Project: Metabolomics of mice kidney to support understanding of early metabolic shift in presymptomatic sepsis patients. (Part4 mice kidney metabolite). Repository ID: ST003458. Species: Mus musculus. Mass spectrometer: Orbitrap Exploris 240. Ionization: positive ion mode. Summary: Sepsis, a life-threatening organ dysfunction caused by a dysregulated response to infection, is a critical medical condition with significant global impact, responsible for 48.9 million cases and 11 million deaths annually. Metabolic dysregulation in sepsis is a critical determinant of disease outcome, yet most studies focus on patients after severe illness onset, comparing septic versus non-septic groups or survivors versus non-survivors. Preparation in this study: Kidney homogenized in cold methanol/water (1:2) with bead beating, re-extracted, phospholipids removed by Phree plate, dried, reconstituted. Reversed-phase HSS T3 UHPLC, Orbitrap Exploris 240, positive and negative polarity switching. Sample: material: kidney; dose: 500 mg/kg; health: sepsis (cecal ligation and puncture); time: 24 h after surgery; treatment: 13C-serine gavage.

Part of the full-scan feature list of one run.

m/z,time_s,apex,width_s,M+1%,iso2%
566.336,379,2.3e5,3,-,-
330.213,379,1.9e5,3,-,-
500.814,379,1.5e5,3,52,-
160.097,379,1.5e5,3,-,-
239.137,380,1.3e6,3,-,-
72.081,380,1.3e6,3,-,-
330.143,380,8.9e5,3,-,-
213.160,380,8.1e5,3,-,-
368.229,380,8.0e5,3,-,-
289.116,380,6.2e5,3,-,-
500.356,380,5.4e5,5,23,-
300.191,380,5.2e5,4,-,-
554.312,380,5.1e5,3,111,-
132.102,380,4.5e5,3,-,-
359.265,380,4.3e5,3,-,-
264.181,380,3.8e5,3,-,-
687.032,380,3.7e5,3,68,-
409.208,380,3.7e5,3,-,-
269.126,380,3.5e5,3,-,-
331.095,380,3.3e5,3,-,-
642.316,380,3.2e5,3,-,-
185.165,380,2.9e5,3,-,-
531.314,380,2.5e5,3,-,-
389.238,380,2.3e5,5,-,-
295.165,380,1.1e6,3,-,-
898.833,380,7.0e5,3,-,-
379.712,380,6.6e5,3,54,-
468.288,380,5.4e5,3,-,-
750.884,380,5.2e5,4,116,-
898.432,380,4.9e5,3,-,-
612.845,380,4.5e5,3,73,-
104.071,380,2.2e5,3,-,-
898.632,381,5.2e5,3,-,-
593.780,381,4.5e5,3,-,-
387.272,381,4.5e5,3,-,-
899.033,381,4.0e5,3,-,-
332.218,381,3.8e5,3,-,-
278.186,381,3.4e5,3,-,-
183.102,381,3.2e5,5,-,-
354.200,381,3.1e5,2,-,-
353.722,381,2.8e5,3,-,-
671.384,381,2.7e5,3,-,-
899.233,381,2.7e5,3,-,-
694.904,381,2.2e5,3,-,-
546.269,381,1.8e5,3,-,-
393.213,381,1.6e5,3,-,-
397.245,381,1.4e5,5,-,-
441.264,382,1.2e6,3,53,-
467.734,382,6.9e5,3,51,-
726.895,382,6.6e5,3,67,-
292.129,382,6.4e5,3,-,-
573.813,382,6.2e5,3,52,-
678.339,382,5.9e5,3,56,-
561.958,382,5.0e5,3,102,-
821.445,382,3.6e5,3,-,-
460.275,382,3.5e5,3,-,-
418.265,382,3.2e5,3,-,-
187.108,382,3.1e5,3,-,-
172.133,382,2.5e5,5,-,-
199.144,382,2.1e5,4,-,-
481.270,382,2.1e5,3,-,-
490.282,382,2.0e5,5,-,-
508.791,382,1.9e5,2,-,-
737.883,382,1.8e5,5,-,-
417.217,382,1.7e5,3,-,-
512.817,382,1.4e5,3,-,-
627.340,382,1.4e6,3,103,-
522.291,382,8.6e5,3,88,-
452.255,382,8.1e5,3,51,-
620.375,382,6.9e5,3,-,-
503.325,382,5.3e5,3,-,-
590.334,382,4.9e5,3,125,-
855.219,382,4.2e5,2,-,-
836.117,382,4.2e5,3,158,-
855.419,382,3.7e5,2,-,-
547.966,382,3.1e5,3,99,-
252.166,382,2.8e5,3,-,-
820.800,382,2.6e5,3,-,-
564.352,382,2.4e5,3,-,-
497.235,382,2.4e5,3,-,-
659.354,382,2.2e5,3,69,-
401.240,382,1.8e5,3,-,-
505.322,382,1.7e5,3,-,-
628.843,382,1.6e5,3,-,-
821.001,382,1.5e5,3,-,-
807.414,382,1.5e5,5,-,-
250.681,382,1.5e5,5,-,-
707.894,382,1.5e5,3,74,-
272.186,383,1.2e6,3,-,-
261.127,383,1.0e6,3,-,-
691.353,383,8.6e5,3,33,-
507.267,383,6.4e5,3,48,-
373.245,383,5.6e5,3,-,-
253.165,383,4.7e5,3,-,-
329.150,383,4.6e5,3,-,-
287.137,383,4.2e5,3,-,-
319.140,383,3.7e5,3,-,-
395.227,383,3.3e5,3,35,-
424.231,383,3.2e5,3,64,-
855.619,383,2.8e5,3,-,-
492.288,383,2.6e5,3,-,-
416.213,383,2.6e5,3,-,-
102.091,383,2.4e5,5,-,-
424.482,383,2.3e5,3,-,-
654.786,383,2.2e5,3,-,-
659.607,383,2.0e5,3,-,-
387.224,383,1.5e5,3,-,-
366.202,384,6.8e5,3,-,-
634.315,384,6.6e5,3,110,-
333.156,384,6.3e5,3,-,-
318.203,384,3.4e5,3,-,-
340.184,384,2.2e5,6,-,-
188.152,384,2.1e5,3,-,-
403.219,384,1.6e5,4,-,-
532.779,384,1.5e5,3,-,-
449.287,384,1.5e5,5,-,-
379.222,384,6.4e5,3,-,-
576.827,384,5.4e5,3,53,-
384.887,384,2.9e5,3,-,-
421.281,384,2.7e5,3,-,-
737.381,384,1.8e5,3,-,-
276.134,385,9.3e5,3,-,-
202.084,385,5.9e5,3,-,-
163.075,385,5.5e5,3,-,-
621.288,385,2.6e5,3,-,-
121.065,385,2.1e5,3,-,-
675.026,385,1.9e5,3,136,-
620.642,385,1.5e5,3,-,-
402.234,386,1.1e6,3,-,-
306.145,386,8.8e5,3,-,-
213.160,386,8.7e5,5,-,-
497.740,386,3.7e5,3,-,-
429.258,386,3.5e5,2,-,-
444.281,386,2.0e5,2,-,-
336.192,386,1.8e5,5,-,-
672.888,386,1.7e5,3,-,-
340.164,386,1.7e5,3,-,-
731.903,386,1.5e5,3,-,-
202.047,386,4.0e5,2,-,-
736.075,386,4.0e5,3,118,-
407.229,386,3.0e5,3,-,-
805.975,386,2.6e5,3,-,-
524.598,386,2.2e5,4,-,-
638.987,386,2.0e5,3,-,-
105.033,387,1.2e6,3,-,-
180.066,387,1.1e6,3,-,-
701.912,387,8.8e5,3,68,-
564.343,387,8.5e5,3,84,-
632.011,387,8.0e5,3,131,-
780.948,387,7.3e5,3,85,-
672.011,387,5.9e5,3,-,-
81.070,387,3.8e5,3,-,-
724.380,387,3.7e5,3,-,-
672.679,387,3.1e5,3,-,-
474.511,387,3.0e5,3,-,-
474.260,387,3.0e5,3,-,-
728.364,387,2.8e5,3,-,-
127.075,387,2.4e5,5,-,-
515.282,387,2.4e5,5,-,-
686.392,387,2.2e5,3,-,-
129.055,387,1.9e5,3,-,-
613.330,387,1.9e5,4,67,-
504.510,387,1.6e5,3,-,-
281.150,388,1.3e6,3,-,-
202.180,388,5.6e5,3,-,-
184.097,388,5.0e5,3,-,-
609.332,388,4.6e5,3,66,-
198.112,388,4.2e5,3,-,-
260.130,388,4.2e5,3,-,-
423.760,388,4.2e5,3,-,-
795.109,388,3.7e5,3,-,-
795.777,388,3.1e5,3,-,-
334.140,388,3.0e5,4,-,-
156.102,388,2.5e5,3,-,-
303.132,388,2.0e5,3,-,-
749.984,388,1.5e5,3,-,-
733.902,388,1.4e6,3,73,-
583.378,388,6.2e5,5,73,-
316.223,388,4.7e5,3,-,-
389.589,388,3.6e5,5,43,-
687.376,388,3.1e5,3,72,-
744.893,388,3.0e5,3,83,-
458.587,388,2.9e5,3,-,-
805.164,388,2.7e5,3,-,-
567.625,388,1.6e5,3,-,-
249.127,389,1.3e6,3,-,-
573.817,389,1.1e6,3,77,-
86.096,389,9.3e5,3,-,-
371.228,389,8.7e5,2,-,-
478.316,389,8.3e5,4,45,-
784.083,389,7.5e5,3,130,-
450.761,389,7.3e5,3,-,-
588.565,389,4.6e5,3,-,-
588.816,389,4.3e5,3,-,-
474.292,389,3.4e5,3,-,-
695.869,389,3.2e5,3,-,-
359.229,389,3.2e5,3,-,-
595.664,389,3.0e5,3,-,-
841.758,389,2.6e5,3,-,-
298.116,390,1.1e6,3,-,-
